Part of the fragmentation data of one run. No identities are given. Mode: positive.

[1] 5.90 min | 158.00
(74.938, 39); (76.933, 26); (97.008, 14); (106.992, 30); (115.964, 100); (117.960, 88); (125.002, 46); (128.951, 15); (133.974, 24); (135.970, 21)

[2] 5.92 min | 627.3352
(203.052, 25); (447.270, 28); (465.217, 4); (465.282, 100); (466.285, 16)

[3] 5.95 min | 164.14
(72.938, 12); (90.948, 5); (100.025, 3); (113.964, 49); (131.974, 16); (164.143, 100)

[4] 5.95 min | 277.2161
(67.055, 76); (69.070, 71); (79.055, 67); (81.034, 64); (81.070, 83); (93.070, 100); (95.049, 67); (95.086, 51); (107.086, 78); (277.216, 54)

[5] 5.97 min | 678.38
(347.094, 7); (515.319, 100); (516.322, 47); (517.326, 6); (678.375, 66)

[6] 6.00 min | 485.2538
(53.039, 12); (67.055, 17); (69.034, 11); (81.034, 73); (81.070, 17); (93.070, 16); (95.049, 12); (95.086, 99); (105.070, 16); (123.080, 100)

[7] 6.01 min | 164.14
(72.938, 13); (90.948, 6); (113.964, 55); (131.974, 16); (164.143, 100)

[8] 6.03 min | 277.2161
(67.055, 41); (79.055, 52); (81.070, 69); (93.070, 100); (95.086, 51); (107.086, 74); (109.101, 65); (121.101, 64); (135.117, 56); (149.133, 37)

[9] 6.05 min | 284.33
(57.071, 3); (60.081, 5); (116.972, 8); (210.884, 2); (233.899, 16); (238.878, 8); (251.911, 2); (256.888, 1); (261.894, 3); (284.331, 100)

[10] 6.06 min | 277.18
(67.055, 14); (69.070, 13); (79.055, 15); (81.070, 24); (93.070, 26); (95.086, 12); (107.086, 20); (109.101, 16); (121.101, 14); (137.060, 100)

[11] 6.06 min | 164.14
(64.023, 4); (72.938, 14); (90.948, 5); (113.964, 53); (131.974, 16); (164.143, 100)

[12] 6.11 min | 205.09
(57.071, 10); (84.960, 6); (113.964, 15); (131.974, 7); (149.023, 100); (150.027, 7)

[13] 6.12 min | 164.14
(72.938, 14); (90.948, 8); (113.964, 55); (119.086, 3); (131.974, 17); (164.143, 100)

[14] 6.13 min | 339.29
(55.055, 46); (57.034, 44); (57.071, 45); (67.055, 37); (69.070, 100); (81.070, 61); (83.086, 87); (95.086, 65); (97.101, 55); (121.101, 38)

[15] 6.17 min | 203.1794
(81.070, 17); (95.086, 48); (105.070, 19); (107.086, 30); (109.101, 37); (119.086, 19); (133.101, 20); (147.117, 40); (161.132, 17); (203.179, 100)

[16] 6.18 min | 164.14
(72.938, 14); (90.948, 6); (107.086, 2); (113.964, 50); (119.086, 2); (131.974, 15); (164.143, 100)

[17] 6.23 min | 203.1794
(81.070, 20); (95.086, 58); (105.070, 24); (107.086, 34); (109.101, 40); (119.086, 32); (133.101, 27); (147.117, 50); (161.132, 22); (203.179, 100)

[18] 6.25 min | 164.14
(72.938, 15); (90.948, 7); (113.964, 55); (131.974, 17); (164.143, 100)

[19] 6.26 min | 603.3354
(203.052, 23); (423.272, 31); (424.275, 6); (441.282, 100); (442.285, 15)

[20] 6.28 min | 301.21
(62.061, 14); (63.969, 52); (63.973, 42); (78.971, 6); (95.086, 6); (104.071, 10); (218.870, 7); (220.183, 6); (241.753, 7); (301.214, 100)

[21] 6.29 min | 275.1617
(81.070, 3); (91.054, 4); (95.086, 5); (105.070, 4); (119.086, 4); (133.101, 5); (145.101, 4); (147.117, 5); (209.875, 4); (275.161, 100)

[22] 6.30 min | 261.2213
(93.070, 68); (95.086, 43); (107.086, 40); (109.101, 47); (121.101, 46); (133.101, 51); (135.117, 36); (147.117, 46); (203.179, 100); (243.211, 46)

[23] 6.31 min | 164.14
(72.938, 13); (90.948, 5); (107.086, 3); (113.964, 50); (131.974, 15); (164.143, 100)

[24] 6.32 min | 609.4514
(55.055, 33); (67.055, 52); (81.070, 69); (95.086, 100); (109.102, 40); (121.101, 37); (123.080, 41); (145.101, 38); (159.117, 31); (197.133, 34)

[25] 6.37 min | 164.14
(72.938, 12); (90.948, 5); (113.964, 51); (131.974, 14); (164.143, 100)

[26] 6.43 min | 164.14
(72.938, 12); (90.948, 5); (100.025, 2); (113.964, 44); (131.974, 14); (164.143, 100)

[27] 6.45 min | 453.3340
(81.070, 7); (95.086, 7); (107.086, 5); (109.101, 9); (114.092, 5); (161.132, 6); (226.267, 5); (373.205, 7); (403.743, 5); (453.335, 100)

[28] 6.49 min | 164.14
(72.938, 14); (90.948, 6); (113.964, 51); (131.974, 15); (164.143, 100)

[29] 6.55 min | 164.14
(72.938, 16); (90.948, 6); (113.964, 60); (131.974, 18); (140.984, 3); (164.143, 100)

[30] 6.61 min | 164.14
(72.938, 15); (90.948, 5); (113.964, 58); (131.974, 16); (164.143, 100)

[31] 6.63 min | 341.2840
(81.070, 100); (93.070, 59); (95.086, 90); (107.086, 63); (109.101, 60); (119.086, 92); (121.101, 64); (149.132, 64); (159.117, 77); (283.241, 75)

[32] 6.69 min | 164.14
(72.938, 15); (90.948, 6); (113.964, 58); (131.974, 16); (164.143, 100)

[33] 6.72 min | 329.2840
(63.909, 58); (69.070, 58); (81.070, 61); (95.086, 100); (107.086, 65); (109.101, 71); (121.101, 77); (147.116, 62); (159.117, 58); (161.132, 62)

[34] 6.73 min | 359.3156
(57.071, 100); (69.071, 24); (71.086, 88); (81.070, 43); (83.086, 21); (85.102, 52); (95.086, 61); (97.102, 22); (105.034, 24); (109.101, 28)

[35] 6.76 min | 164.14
(72.938, 19); (90.948, 8); (113.964, 70); (131.974, 21); (164.143, 100)

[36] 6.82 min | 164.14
(72.938, 15); (90.948, 7); (113.964, 57); (131.974, 17); (164.143, 100)

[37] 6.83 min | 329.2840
(81.070, 83); (93.070, 46); (95.086, 100); (107.086, 54); (109.101, 74); (121.101, 68); (133.101, 54); (135.117, 57); (147.117, 64); (161.132, 65)

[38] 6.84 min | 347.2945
(71.050, 54); (81.070, 74); (93.070, 48); (95.086, 100); (107.086, 87); (109.101, 81); (119.085, 51); (121.101, 82); (133.101, 60); (135.117, 79)

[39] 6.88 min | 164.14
(72.938, 20); (90.948, 9); (113.964, 74); (131.974, 22); (164.143, 100)

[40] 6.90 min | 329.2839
(81.070, 74); (93.037, 48); (93.070, 54); (95.086, 100); (107.086, 68); (109.101, 82); (121.101, 80); (135.117, 77); (147.116, 57); (161.132, 47)

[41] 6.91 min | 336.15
(157.016, 47); (159.011, 25); (169.016, 29); (174.990, 64); (176.985, 28); (185.011, 35); (189.005, 100); (191.001, 48); (203.021, 28); (225.042, 29)

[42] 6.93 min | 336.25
(157.015, 52); (159.011, 51); (169.016, 32); (174.990, 74); (176.985, 68); (187.006, 35); (189.005, 100); (191.001, 86); (225.042, 28); (227.037, 36)

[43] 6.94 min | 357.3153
(81.070, 76); (93.070, 40); (95.086, 100); (107.086, 57); (109.101, 82); (121.101, 53); (123.117, 55); (135.117, 50); (147.117, 39); (149.132, 42)

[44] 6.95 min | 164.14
(72.938, 20); (90.948, 8); (113.964, 75); (131.974, 22); (164.143, 100)

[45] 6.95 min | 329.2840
(69.070, 44); (81.070, 100); (93.070, 38); (95.086, 80); (107.086, 54); (109.101, 57); (119.086, 41); (121.101, 56); (133.101, 43); (147.117, 50)

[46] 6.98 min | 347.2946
(81.070, 78); (83.086, 51); (93.070, 41); (95.086, 100); (97.102, 59); (107.086, 62); (109.101, 98); (121.101, 75); (123.117, 75); (133.101, 34)

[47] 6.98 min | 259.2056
(69.070, 32); (119.086, 40); (123.117, 31); (133.101, 29); (145.101, 28); (159.117, 33); (161.132, 30); (175.148, 100); (201.163, 45); (259.206, 56)

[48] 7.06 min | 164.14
(72.938, 18); (90.948, 7); (113.964, 65); (131.974, 19); (135.044, 3); (164.143, 100)

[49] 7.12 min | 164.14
(72.938, 19); (90.948, 8); (113.964, 75); (131.974, 22); (164.143, 100)

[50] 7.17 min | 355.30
(81.070, 100); (93.070, 52); (95.086, 98); (107.086, 61); (109.101, 73); (119.086, 52); (121.101, 60); (149.132, 61); (189.163, 51); (308.900, 63)

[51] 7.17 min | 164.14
(72.938, 20); (90.948, 9); (113.964, 77); (131.974, 23); (164.143, 100)

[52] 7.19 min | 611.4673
(67.055, 64); (81.070, 99); (93.070, 73); (95.086, 100); (107.086, 58); (109.101, 54); (121.101, 67); (145.101, 56); (147.117, 58); (159.117, 50)

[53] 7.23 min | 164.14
(72.938, 22); (90.948, 10); (113.964, 83); (131.974, 23); (164.143, 100)

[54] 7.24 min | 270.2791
(57.071, 81); (71.086, 93); (72.089, 5); (95.086, 4); (158.154, 100); (159.157, 8); (270.279, 99)

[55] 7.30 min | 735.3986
(184.073, 100); (236.150, 61); (247.170, 53); (327.225, 65); (329.206, 64); (343.221, 55); (483.339, 62); (691.282, 54); (703.519, 92); (717.541, 89)

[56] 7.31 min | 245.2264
(95.086, 38); (109.101, 37); (121.101, 28); (123.117, 30); (135.117, 31); (149.133, 33); (163.148, 44); (175.148, 49); (189.164, 54); (245.226, 100)

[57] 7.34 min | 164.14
(72.938, 24); (90.948, 10); (107.086, 9); (113.964, 90); (131.974, 27); (164.143, 100)

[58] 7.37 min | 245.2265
(81.070, 34); (95.086, 53); (109.101, 41); (121.101, 41); (149.132, 40); (161.132, 39); (163.148, 45); (175.148, 51); (189.164, 52); (245.226, 100)

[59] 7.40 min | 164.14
(72.938, 24); (90.948, 10); (113.964, 88); (131.974, 26); (164.143, 100)

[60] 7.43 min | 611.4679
(67.055, 67); (81.070, 100); (93.070, 71); (95.086, 95); (107.086, 55); (109.102, 46); (121.101, 56); (133.101, 57); (145.101, 48); (147.117, 48)

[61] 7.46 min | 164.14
(72.938, 20); (90.948, 8); (107.086, 4); (113.964, 79); (131.974, 23); (164.143, 100)

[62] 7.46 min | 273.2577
(81.070, 92); (95.086, 100); (107.086, 62); (109.101, 96); (121.101, 71); (123.117, 68); (135.117, 54); (149.132, 83); (161.132, 54); (273.257, 50)

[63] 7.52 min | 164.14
(72.938, 21); (90.948, 9); (113.964, 82); (131.974, 24); (164.143, 100)

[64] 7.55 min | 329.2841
(81.070, 90); (93.070, 80); (95.086, 100); (107.086, 71); (109.102, 74); (119.086, 58); (121.101, 91); (133.101, 73); (147.117, 68); (161.132, 59)

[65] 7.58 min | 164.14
(72.938, 21); (90.948, 9); (113.964, 81); (131.974, 24); (164.143, 100)

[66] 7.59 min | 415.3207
(85.029, 31); (95.086, 31); (107.086, 23); (109.101, 19); (111.044, 99); (121.101, 25); (133.101, 17); (135.117, 30); (191.179, 21); (415.321, 100)

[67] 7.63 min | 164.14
(72.938, 20); (90.948, 8); (113.964, 74); (131.974, 22); (164.143, 100)

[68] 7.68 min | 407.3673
(81.070, 55); (95.086, 100); (107.086, 49); (109.101, 67); (121.101, 49); (123.117, 42); (133.101, 67); (135.117, 40); (137.132, 39); (161.132, 38)

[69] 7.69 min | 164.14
(72.938, 24); (90.948, 9); (113.964, 86); (131.974, 25); (164.143, 100)

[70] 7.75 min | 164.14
(72.938, 25); (90.948, 10); (113.964, 93); (131.974, 25); (164.143, 100)

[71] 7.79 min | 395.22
(81.070, 5); (98.097, 100); (158.995, 6); (173.011, 9); (174.990, 10); (177.006, 7); (182.154, 14); (189.006, 12); (311.117, 53); (312.120, 7)

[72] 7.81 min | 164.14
(72.938, 27); (90.948, 9); (113.964, 100); (131.974, 26); (164.143, 81)

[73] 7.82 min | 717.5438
(81.070, 7); (93.070, 6); (95.086, 7); (107.086, 6); (109.101, 4); (121.101, 4); (184.073, 5); (699.532, 13); (700.538, 5); (717.543, 100)

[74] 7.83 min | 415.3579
(69.071, 47); (81.070, 83); (93.070, 56); (95.086, 100); (107.086, 65); (109.101, 75); (121.101, 83); (135.117, 63); (149.133, 51); (335.167, 46)

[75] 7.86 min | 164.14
(72.938, 28); (90.948, 9); (113.964, 100); (131.974, 26); (164.143, 99)

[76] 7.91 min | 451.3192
(55.055, 4); (71.050, 26); (83.050, 43); (98.985, 100); (101.060, 9); (151.016, 8); (199.037, 91)

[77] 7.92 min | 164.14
(72.938, 27); (90.948, 8); (113.964, 97); (131.974, 23); (164.143, 100)

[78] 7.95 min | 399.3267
(69.071, 46); (81.070, 85); (93.070, 47); (95.086, 100); (107.086, 69); (109.101, 93); (121.101, 65); (135.117, 54); (147.117, 43); (149.132, 39)

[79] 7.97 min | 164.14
(72.938, 18); (90.948, 6); (107.086, 4); (113.964, 67); (131.974, 17); (164.144, 100)

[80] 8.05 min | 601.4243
(81.070, 58); (93.070, 67); (105.070, 58); (107.086, 66); (119.086, 100); (121.101, 67); (133.101, 80); (145.101, 92); (157.101, 58); (159.116, 53)

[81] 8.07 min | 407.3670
(69.070, 51); (81.070, 91); (95.086, 100); (107.086, 51); (109.101, 88); (121.101, 52); (123.117, 44); (135.117, 40); (159.117, 36); (407.367, 36)

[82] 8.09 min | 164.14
(72.938, 11); (90.948, 3); (107.086, 2); (113.964, 44); (122.071, 2); (131.974, 10); (164.143, 100)

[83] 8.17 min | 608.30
(81.069, 7); (95.086, 7); (121.101, 5); (460.224, 12); (461.232, 22); (462.236, 10); (547.270, 100); (548.274, 93); (549.276, 13); (608.295, 21)

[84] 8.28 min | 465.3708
(81.070, 83); (93.070, 71); (95.086, 100); (107.086, 77); (109.101, 72); (121.101, 59); (135.117, 53); (147.117, 46); (159.117, 47); (465.371, 89)

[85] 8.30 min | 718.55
(63.971, 18); (177.088, 19); (245.151, 32); (313.214, 19); (329.209, 17); (397.270, 27); (465.331, 15); (685.518, 16); (687.529, 18); (718.547, 100)

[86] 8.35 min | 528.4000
(95.086, 1); (243.120, 2); (528.396, 100)

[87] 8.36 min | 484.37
(69.071, 1); (81.070, 2); (89.060, 1); (95.086, 1); (107.086, 1); (159.116, 1); (199.095, 1); (484.369, 100)

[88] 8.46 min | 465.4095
(81.070, 88); (93.070, 44); (95.086, 100); (107.086, 66); (109.101, 83); (121.101, 84); (135.117, 49); (147.117, 48); (149.132, 45); (161.132, 48)

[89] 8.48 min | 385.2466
(57.071, 4); (102.013, 36); (118.974, 6); (160.995, 77); (273.121, 100); (274.123, 8); (385.246, 30)

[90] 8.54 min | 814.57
(447.216, 5); (461.234, 8); (462.237, 5); (507.277, 8); (508.279, 4); (534.262, 22); (535.270, 100); (536.273, 51); (537.276, 6)

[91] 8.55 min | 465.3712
(69.070, 53); (81.070, 94); (95.086, 100); (107.086, 56); (109.101, 77); (119.086, 42); (121.101, 65); (133.101, 44); (135.117, 42); (161.132, 43)

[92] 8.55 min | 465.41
(69.070, 49); (81.070, 100); (93.070, 47); (95.086, 93); (107.086, 56); (109.101, 85); (121.101, 73); (133.101, 46); (135.117, 47); (147.117, 49)

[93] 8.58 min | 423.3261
(69.070, 12); (81.070, 37); (95.086, 21); (107.086, 9); (109.101, 16); (121.101, 11); (164.083, 10); (165.091, 100); (203.106, 9); (205.122, 14)

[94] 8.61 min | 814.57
(447.217, 5); (461.234, 7); (462.237, 5); (507.278, 8); (508.281, 4); (534.263, 24); (535.270, 100); (536.273, 52); (537.276, 6)

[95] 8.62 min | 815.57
(448.220, 4); (461.234, 4); (462.237, 9); (507.284, 4); (508.280, 9); (534.263, 12); (535.269, 68); (536.274, 100); (537.277, 33)

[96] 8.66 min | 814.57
(447.217, 5); (461.234, 8); (462.237, 6); (507.278, 8); (534.263, 25); (535.270, 100); (536.273, 52); (537.276, 6)

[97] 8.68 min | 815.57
(448.220, 4); (461.233, 4); (462.237, 9); (508.280, 9); (534.263, 12); (535.269, 68); (536.273, 100); (537.276, 30)

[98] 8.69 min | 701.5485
(108.055, 10); (160.086, 9); (176.117, 9); (245.150, 16); (313.214, 29); (381.276, 19); (601.461, 9); (669.519, 15); (670.523, 7); (701.547, 100)

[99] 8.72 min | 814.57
(447.217, 4); (461.234, 8); (462.237, 5); (507.277, 9); (534.263, 23); (535.270, 100); (536.274, 53); (537.278, 6)

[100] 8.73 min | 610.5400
(81.070, 100); (93.070, 39); (95.086, 92); (107.086, 59); (109.101, 65); (119.085, 52); (121.101, 67); (135.117, 42); (147.117, 42); (311.294, 50)

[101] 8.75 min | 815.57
(448.220, 4); (461.233, 4); (462.237, 8); (507.283, 4); (508.280, 9); (534.263, 12); (535.269, 70); (536.273, 100); (537.277, 31)

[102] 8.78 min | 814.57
(447.218, 5); (461.233, 8); (462.236, 5); (507.277, 8); (534.262, 24); (535.270, 100); (536.273, 51); (537.276, 6)

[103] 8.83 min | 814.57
(447.217, 5); (461.234, 7); (462.236, 6); (507.277, 9); (508.279, 4); (534.262, 24); (535.270, 100); (536.273, 48); (537.276, 6)

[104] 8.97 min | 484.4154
(69.070, 67); (81.070, 100); (93.070, 67); (95.086, 70); (105.070, 31); (107.086, 55); (109.101, 43); (110.097, 100); (121.101, 39); (135.117, 31)

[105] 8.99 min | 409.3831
(69.070, 69); (81.070, 79); (95.086, 100); (107.086, 48); (109.101, 81); (121.101, 54); (123.117, 56); (135.117, 43); (149.132, 41); (161.132, 36)

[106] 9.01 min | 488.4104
(57.071, 14); (71.086, 12); (81.070, 7); (85.102, 7); (149.096, 7); (165.091, 100); (166.095, 7); (177.091, 15); (191.107, 6); (205.123, 5)

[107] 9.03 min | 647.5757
(69.070, 35); (81.070, 84); (93.070, 34); (95.086, 100); (107.086, 54); (109.101, 71); (121.101, 47); (123.117, 35); (135.117, 38); (149.132, 34)

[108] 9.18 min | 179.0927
(56.014, 20); (95.061, 23); (97.040, 14); (110.072, 5); (120.055, 5); (136.087, 9); (137.082, 100); (138.103, 6); (161.132, 6); (179.093, 12)

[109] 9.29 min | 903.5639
(493.265, 11); (503.244, 60); (504.247, 15); (521.255, 34); (537.251, 76); (538.257, 100); (539.261, 18); (547.233, 20); (565.245, 56); (566.248, 18)

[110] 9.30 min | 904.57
(503.244, 51); (504.248, 27); (521.255, 30); (522.258, 20); (537.250, 68); (538.256, 100); (539.260, 38); (547.233, 17); (565.245, 47); (566.248, 32)

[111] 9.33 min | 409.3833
(64.006, 38); (69.071, 70); (81.070, 78); (95.086, 100); (107.086, 36); (109.101, 71); (121.101, 51); (123.117, 49); (135.117, 33); (137.132, 30)

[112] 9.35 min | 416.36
(57.071, 9); (71.086, 7); (149.096, 6); (150.068, 42); (151.075, 100); (152.079, 11); (163.075, 6); (177.091, 14); (191.107, 28); (416.365, 9)

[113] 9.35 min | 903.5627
(493.262, 16); (503.245, 66); (504.248, 17); (521.255, 39); (537.250, 86); (538.257, 100); (539.261, 20); (547.234, 21); (565.245, 65); (566.249, 18)

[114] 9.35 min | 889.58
(486.239, 24); (504.248, 32); (516.247, 35); (531.240, 58); (532.243, 100); (533.246, 34); (550.253, 27); (559.234, 29); (560.237, 50); (592.264, 31)

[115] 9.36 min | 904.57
(503.245, 49); (504.248, 29); (521.255, 30); (522.259, 17); (537.251, 65); (538.257, 100); (539.261, 40); (547.234, 16); (565.245, 48); (566.249, 30)

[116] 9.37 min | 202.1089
(79.029, 6); (93.045, 6); (120.056, 17); (121.064, 5); (145.101, 4); (159.117, 5); (161.082, 100); (162.087, 7); (179.093, 5); (202.109, 13)

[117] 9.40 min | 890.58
(504.248, 33); (505.251, 30); (516.247, 41); (531.240, 31); (532.242, 96); (533.245, 100); (560.238, 53); (561.240, 51); (592.263, 32); (593.266, 35)

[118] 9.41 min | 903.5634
(493.262, 15); (503.244, 64); (504.248, 18); (521.255, 38); (537.249, 76); (538.256, 100); (539.260, 19); (547.234, 25); (565.244, 66); (566.248, 19)

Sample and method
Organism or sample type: Euphorbiaceae
Acquired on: Q-Exactive Plus
Study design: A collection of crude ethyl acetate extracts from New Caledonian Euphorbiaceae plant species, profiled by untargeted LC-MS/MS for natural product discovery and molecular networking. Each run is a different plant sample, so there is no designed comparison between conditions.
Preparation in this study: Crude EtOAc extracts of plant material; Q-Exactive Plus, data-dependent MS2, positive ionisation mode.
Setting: New Caledonia
Extract: ethyl acetate
Material: plant crude extract
Method: Q-Exactive Plus, ddMS2, positive mode
Study: New Caledonian Euphorbiaceae part1
